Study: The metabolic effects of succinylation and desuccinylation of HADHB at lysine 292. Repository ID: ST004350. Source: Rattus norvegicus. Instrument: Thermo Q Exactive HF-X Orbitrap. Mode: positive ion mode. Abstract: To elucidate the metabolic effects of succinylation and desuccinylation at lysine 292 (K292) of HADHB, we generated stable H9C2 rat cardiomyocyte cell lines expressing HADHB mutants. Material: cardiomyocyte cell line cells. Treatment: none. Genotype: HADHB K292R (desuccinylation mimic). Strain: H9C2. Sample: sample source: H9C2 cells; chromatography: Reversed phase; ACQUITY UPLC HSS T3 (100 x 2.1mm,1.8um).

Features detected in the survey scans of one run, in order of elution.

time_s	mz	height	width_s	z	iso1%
109	237.087	1.7e6	7	-	-
109	200.023	1.4e6	25	-	-
109	143.069	1.4e6	6	-	-
109	145.122	1.0e6	10	-	-
109	149.016	9.8e5	13	-	-
109	242.115	9.1e5	5	-	-
109	611.183	9.0e5	12	-	-
110	127.050	3.8e6	6	-	-
110	94.104	3.5e6	16	-	-
110	82.945	1.4e6	22	-	-
110	658.890	1.3e6	28	-	-
110	328.139	1.1e6	5	-	-
110	96.922	1.1e6	25	-	-
110	300.512	1.0e6	4	-	-
110	87.081	1.0e6	7	-	-
110	137.071	9.7e5	11	-	-
110	280.129	1.7e6	13	-	-
110	109.045	1.4e6	9	-	-
110	123.117	1.1e6	27	-	-
110	593.157	8.8e5	12	-	-
111	343.865	7.3e6	8	3	56
111	221.092	1.4e6	16	-	-
111	368.154	1.2e6	5	-	-
111	419.316	1.0e6	21	-	-
111	629.933	1.0e6	11	-	-
111	135.117	9.2e5	8	-	-
112	89.108	8.7e5	18	-	-
113	271.668	7.1e6	5	2	33
113	610.187	1.3e6	22	-	-
113	387.699	1.2e6	6	-	-
113	228.129	9.8e5	10	-	-
113	181.122	8.9e5	18	-	-
113	94.104	2.9e6	5	-	-
113	215.048	2.6e6	28	-	-
113	233.100	2.2e6	22	-	-
113	268.998	2.0e6	13	-	-
113	279.134	1.7e6	10	-	-
113	177.102	1.6e6	8	-	-
113	108.045	1.2e6	25	-	-
113	183.063	9.5e5	19	-	-
